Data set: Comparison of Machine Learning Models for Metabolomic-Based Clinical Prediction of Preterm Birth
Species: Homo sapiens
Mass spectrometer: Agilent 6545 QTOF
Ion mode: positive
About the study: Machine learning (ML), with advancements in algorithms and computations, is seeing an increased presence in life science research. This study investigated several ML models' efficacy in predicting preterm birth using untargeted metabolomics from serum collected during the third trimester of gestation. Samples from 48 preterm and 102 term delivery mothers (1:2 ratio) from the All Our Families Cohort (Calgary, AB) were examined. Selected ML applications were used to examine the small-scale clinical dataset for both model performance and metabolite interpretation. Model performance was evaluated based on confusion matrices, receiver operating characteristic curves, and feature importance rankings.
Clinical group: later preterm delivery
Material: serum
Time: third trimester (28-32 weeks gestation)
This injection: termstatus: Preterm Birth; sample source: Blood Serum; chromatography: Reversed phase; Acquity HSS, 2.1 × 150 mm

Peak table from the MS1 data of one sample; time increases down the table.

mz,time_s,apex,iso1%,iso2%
141.049,111,4.6e3,-,-
170.071,111,2.7e3,17,-
252.038,111,2.3e3,-,-
95.527,111,1.0e3,-,-
145.016,111,8.1e2,-,-
242.138,111,8.4e2,-,-
297.090,113,1.5e3,-,-
176.127,114,3.5e3,-,-
284.112,114,2.6e3,13,-
255.083,114,1.4e3,-,-
143.067,114,3.9e3,-,-
157.047,114,1.2e3,-,-
293.146,115,3.4e3,-,-
137.998,115,1.7e3,-,-
168.063,116,4.0e3,-,-
202.107,116,2.7e3,12,-
210.073,116,2.1e3,-,-
124.544,116,1.4e3,-,-
154.084,116,1.1e3,-,-
171.020,116,6.6e3,-,-
149.037,116,1.2e3,-,-
223.105,117,7.0e3,-,-
196.094,117,1.2e3,-,-
90.091,117,2.6e3,-,-
184.058,117,1.6e3,-,-
237.084,117,1.1e3,-,-
100.075,118,3.9e3,-,-
93.010,118,9.1e2,-,-
181.058,118,2.6e3,-,-
184.094,118,2.3e3,-,-
277.059,118,1.4e3,-,-
303.103,119,2.3e3,14,-
242.099,119,1.4e3,-,-
159.076,119,1.3e3,-,-
217.038,119,1.1e3,-,-
167.056,119,9.1e2,-,-
273.093,119,3.1e3,-,-
245.062,119,2.0e3,-,-
113.523,119,1.8e3,-,-
167.002,119,1.1e3,-,-
167.031,119,5.7e3,-,-
139.033,119,3.6e3,-,-
204.123,120,4.4e3,11,-
223.082,120,1.7e3,-,-
145.035,120,9.5e2,-,-
242.063,120,1.7e3,-,-
182.078,121,2.2e3,-,-
418.191,121,3.7e3,-,-
183.062,121,2.0e3,-,-
190.143,122,1.9e3,-,-
162.091,122,1.8e3,-,-
253.117,122,2.3e3,-,-
239.077,123,2.5e3,-,-
289.211,123,8.5e2,-,-
83.085,123,2.4e3,-,-
262.127,123,1.5e3,-,-
261.058,123,9.4e2,-,-
88.076,124,1.3e3,-,-
395.150,124,1.0e3,-,-
188.128,124,1.3e3,-,-
159.065,126,1.9e3,-,-
221.039,127,1.0e3,-,-
158.027,127,1.3e3,-,-
122.096,128,2.0e3,-,-
198.073,128,2.5e3,-,-
272.134,128,1.1e3,-,-
156.063,129,2.9e3,-,-
156.027,129,8.1e2,-,-
215.088,129,4.8e3,-,-
197.078,129,1.3e3,-,-
187.094,130,2.0e3,-,-
259.114,130,1.0e3,-,-
289.124,131,6.4e3,-,-
191.079,131,3.6e3,12,-
210.073,131,1.7e3,-,-
166.047,131,1.2e3,-,-
210.112,132,1.3e3,-,-
227.052,132,2.3e3,-,-
122.964,132,1.4e3,-,-
263.020,132,8.6e2,-,-
101.059,132,2.0e3,-,-
179.029,132,8.9e2,-,-
212.000,133,1.4e3,-,-
186.073,133,1.1e3,-,-
215.052,133,1.0e3,-,-
124.075,133,1.0e3,-,-
98.518,133,2.0e3,-,-
201.007,133,8.3e2,-,-
247.048,134,5.7e3,-,-
124.028,134,7.0e3,-,-
99.044,134,6.2e3,6,-
299.047,134,4.5e3,-,-
139.036,134,4.4e3,-,-
136.028,134,1.9e3,-,-
167.056,134,1.3e3,-,-
271.048,134,8.7e2,-,-
240.083,134,3.5e3,-,-
277.065,134,3.0e3,-,-
171.062,135,6.5e3,-,-
137.059,135,9.7e2,-,-
98.059,135,9.4e2,-,-
204.123,136,1.7e3,-,-
193.045,136,8.2e2,-,-
180.063,139,1.6e3,-,-
247.128,139,9.8e2,-,-
256.078,139,9.2e2,-,-
152.068,140,2.6e3,-,-
158.081,140,1.3e3,-,-
97.969,140,1.0e3,-,-
68.993,141,4.3e3,-,-
214.117,141,9.6e2,-,-
156.063,142,4.4e3,-,-
149.020,142,2.8e3,-,-
155.068,142,9.3e2,-,-
158.003,142,1.8e3,-,-
127.038,143,1.3e3,-,-
237.118,143,8.6e2,-,-
125.986,143,4.4e3,-,-
242.063,143,8.3e2,-,-
228.084,143,2.7e3,-,-
155.045,144,9.1e2,-,-
130.086,144,7.1e3,7,-
84.960,145,2.7e3,-,-
211.094,145,1.2e3,-,-
195.082,146,3.9e3,-,-
111.091,146,2.8e3,-,-
141.958,146,5.0e3,-,-
157.096,146,4.7e3,-,-
242.099,146,2.9e3,-,-
150.052,146,8.9e2,-,-
229.104,146,1.8e3,-,-
188.127,147,1.3e3,-,-
334.172,147,1.3e3,-,-
202.143,147,2.1e3,-,-
94.065,147,8.4e2,-,-
136.075,147,1.3e3,-,-
209.092,148,6.3e3,11,-
163.034,148,3.5e3,-,-
192.065,148,1.2e3,-,-
219.083,148,1.2e3,-,-
245.062,148,9.2e2,-,-
169.047,148,6.6e3,-,-
223.082,148,1.3e3,-,-
216.123,149,9.8e2,-,-
215.052,150,2.1e3,-,-
126.054,150,2.0e3,-,-
172.097,150,2.1e3,-,-
256.115,150,9.0e2,-,-
226.104,151,1.2e3,-,-
283.164,152,1.6e3,-,-
257.098,152,1.5e3,-,-
296.079,152,9.2e2,-,-
93.070,152,2.5e3,-,-
191.079,152,1.1e3,-,-
265.153,152,8.7e2,-,-
102.046,152,2.5e3,-,-
250.038,152,1.3e3,-,-
149.059,153,6.4e3,-,-
188.068,153,4.7e3,-,-
210.049,153,3.8e3,-,-
471.229,153,2.6e3,21,-
119.073,153,1.7e3,-,-
287.109,153,1.1e3,-,-
77.038,153,4.8e3,-,-
167.068,153,2.1e3,-,-
118.065,153,1.7e3,-,-
107.049,153,6.6e3,-,-
243.083,153,6.0e3,10,-
105.070,153,1.5e3,-,-
225.123,153,1.1e3,-,-
104.057,154,5.9e3,-,-
91.054,154,5.1e3,-,-
282.118,154,2.0e3,14,-
324.160,154,1.6e3,-,-
314.120,154,1.0e3,-,-
211.057,154,2.2e3,-,-
273.093,155,1.7e3,-,-
279.130,155,1.0e3,-,-
310.127,155,1.2e3,-,-
328.138,155,3.1e3,-,-
189.043,155,3.1e3,12,-
175.107,156,3.0e3,11,-
216.084,156,2.6e3,-,-
92.535,156,1.4e3,-,-
118.046,156,1.8e3,-,-
87.080,157,1.5e3,-,-
187.057,157,9.1e2,-,-
108.015,159,8.1e2,-,-
159.065,159,2.4e3,-,-
173.080,160,3.6e3,-,-
203.052,160,3.6e3,-,-
221.039,161,9.9e2,-,-
204.123,161,2.5e3,11,-
285.177,161,3.0e3,13,-
114.091,162,3.2e3,-,-
90.091,162,4.8e3,-,-
261.058,162,1.9e3,-,-
239.077,162,1.1e3,-,-
132.003,163,5.2e3,-,-
303.104,164,1.7e3,-,-
193.066,165,8.6e2,-,-
180.101,165,1.7e3,-,-
187.094,165,2.1e3,-,-
231.083,166,4.5e3,-,-
186.073,166,2.6e3,-,-
193.046,166,1.3e3,-,-
165.052,167,1.1e3,-,-
146.041,167,8.3e2,-,-
205.044,167,3.4e3,-,-
326.242,167,1.1e3,-,-
319.099,167,3.2e3,13,-
261.120,167,2.6e3,-,-
120.531,167,1.2e3,-,-
193.094,168,1.0e3,-,-
164.068,169,1.8e3,-,-
224.126,169,1.8e3,-,-
241.104,169,1.2e3,-,-
194.117,169,8.7e2,-,-
334.172,170,3.5e3,15,-
185.041,170,2.7e3,-,-
233.099,170,2.4e3,-,-
190.097,170,1.9e3,-,-
240.122,170,1.5e3,-,-
155.118,170,2.0e3,-,-
216.123,170,5.4e3,10,-
307.161,170,1.7e3,20,-
154.047,170,1.3e3,-,-
321.141,171,4.3e3,14,-
299.159,171,1.8e3,-,-
203.146,171,1.0e3,-,-
218.174,171,1.7e3,-,-
181.094,171,1.6e3,-,-
240.083,171,1.5e3,-,-
147.053,171,7.0e3,7,-
284.111,171,1.1e3,-,-
254.099,171,9.9e2,-,-
104.008,171,9.9e2,-,-
320.157,172,5.2e3,-,-
123.091,172,1.7e3,-,-
170.079,172,1.5e3,-,-
130.065,172,1.2e3,-,-
89.507,172,5.6e3,-,-
182.078,172,2.9e3,-,-
221.089,172,1.1e3,-,-
171.062,172,4.5e3,8,-
207.087,172,4.5e3,-,-
395.177,172,8.0e2,-,-
201.073,173,4.8e3,9,-
224.089,173,2.7e3,-,-
158.027,173,2.2e3,-,-
215.088,173,4.8e3,11,-
277.122,173,9.0e2,-,-
197.078,173,4.9e3,-,-
167.067,173,4.7e3,-,-
208.094,173,1.7e3,-,-
133.099,173,1.0e3,-,-
152.107,174,1.4e3,-,-
211.093,174,2.4e3,-,-
212.127,174,1.8e3,-,-
200.071,174,1.6e3,-,-
302.146,174,2.4e3,16,-
203.088,174,1.5e3,-,-
228.085,174,1.5e3,-,-
155.068,174,1.1e3,-,-
229.104,175,6.6e3,9,-
226.105,175,3.0e3,-,-
255.083,175,1.8e3,-,-
289.124,175,1.6e3,-,-
319.138,175,9.0e2,-,-
259.074,175,3.5e3,13,-
102.091,175,2.0e3,-,-
219.053,177,1.9e3,-,-
172.133,177,1.1e3,-,-
555.275,177,8.1e2,-,-
125.024,177,1.1e3,-,-
496.195,177,1.1e3,-,-
87.028,177,9.2e2,-,-
233.077,178,3.5e3,-,-
117.540,178,2.2e3,-,-
212.148,178,1.9e3,-,-
296.064,178,1.6e3,-,-
479.206,178,9.8e2,-,-
133.086,178,1.0e3,-,-
177.111,178,8.1e2,-,-
214.098,178,8.0e2,-,-
116.070,179,1.6e3,-,-
181.047,179,1.4e3,-,-
156.102,179,1.3e3,-,-
149.023,179,9.5e2,-,-
188.031,180,3.7e3,-,-
379.710,180,3.2e3,44,-
273.093,180,2.9e3,-,-
138.053,180,1.8e3,-,-
228.120,180,1.5e3,-,-
138.091,180,1.0e3,-,-
242.100,180,1.6e3,-,-
223.057,181,2.4e3,13,-
249.064,181,1.3e3,-,-
437.310,181,1.3e3,26,-
102.033,181,8.2e2,-,-
195.063,181,2.3e3,12,-
121.520,181,1.9e3,-,-
252.083,181,1.2e3,-,-
247.012,181,8.9e2,-,-
395.177,181,8.2e2,-,-
180.062,182,3.0e3,-,-
101.007,182,1.6e3,-,-
207.023,182,1.5e3,-,-
178.122,182,9.3e2,-,-
249.159,182,8.3e2,-,-
147.030,182,2.2e3,-,-
162.102,182,4.7e3,11,-
203.088,182,1.6e3,-,-
106.004,182,9.4e2,-,-
291.131,183,1.1e3,-,-
210.073,183,8.6e2,-,-
232.154,183,4.1e3,-,-
289.124,183,2.3e3,-,-
110.060,183,1.1e3,-,-
305.119,183,8.2e2,-,-
227.089,183,3.2e3,12,-
167.067,184,2.9e3,-,-
238.106,184,2.5e3,-,-
257.148,184,1.6e3,-,-
204.159,184,1.6e3,-,-
192.062,184,1.6e3,-,-
227.107,184,1.2e3,-,-
287.109,184,2.7e3,-,-
241.104,184,1.1e3,-,-
170.117,184,2.4e3,-,-
170.081,184,1.9e3,-,-
176.073,184,1.4e3,-,-
183.073,184,1.4e3,-,-
254.099,184,1.3e3,-,-
257.099,185,4.2e3,15,-
215.088,185,3.5e3,11,-
212.090,185,1.5e3,-,-
293.146,185,1.3e3,-,-
184.094,185,1.3e3,-,-
271.040,185,9.0e2,-,-
253.066,185,8.7e2,-,-
156.037,185,8.1e2,-,-
201.073,185,6.8e3,8,-
182.078,185,6.8e3,-,-
279.130,185,1.6e3,20,-
110.012,185,1.3e3,-,-
348.187,185,8.5e2,-,-
211.094,186,4.5e3,-,-
130.526,186,1.8e3,-,-
227.052,186,9.5e2,-,-
276.143,186,9.1e2,-,-
213.109,186,8.7e2,-,-
190.047,186,8.2e2,-,-
229.068,186,6.5e3,-,-
319.162,186,4.2e3,17,-
140.068,186,3.1e3,-,-
239.089,186,1.6e3,-,-
225.110,186,1.4e3,-,-
151.039,186,1.3e3,-,-
337.172,186,9.1e2,-,-
261.120,186,3.5e3,-,-
144.101,186,1.9e3,-,-
169.096,186,1.8e3,-,-
259.114,186,1.3e3,-,-
165.052,187,1.0e3,-,-
271.114,187,9.7e2,-,-
199.094,187,4.1e3,-,-
167.087,187,1.4e3,-,-
186.112,187,1.3e3,-,-
189.074,187,9.8e2,-,-
242.175,187,8.7e2,-,-
224.089,187,5.2e3,-,-
201.109,187,2.3e3,-,-
194.079,187,2.0e3,-,-
208.094,187,1.3e3,-,-
315.104,187,1.3e3,-,-
172.133,188,6.8e3,9,-
251.054,188,1.1e3,-,-
142.086,188,8.8e2,-,-
319.135,188,1.1e3,-,-
107.541,189,1.4e3,-,-
200.127,189,1.2e3,-,-
133.051,189,1.1e3,-,-
219.054,189,6.1e3,9,-
224.127,189,1.5e3,-,-
144.080,189,1.1e3,-,-
124.075,189,9.9e2,-,-
87.028,189,2.0e3,-,-
204.159,189,1.7e3,-,-
329.203,190,1.2e3,-,-
118.065,190,1.1e3,-,-
234.099,190,1.6e3,-,-
257.080,190,9.8e2,-,-
225.120,190,9.0e2,-,-
322.115,190,8.3e2,-,-
227.138,191,4.5e3,14,-
183.063,191,3.8e3,-,-
126.554,191,2.5e3,-,-
106.041,191,2.0e3,-,-
128.107,191,1.2e3,-,-
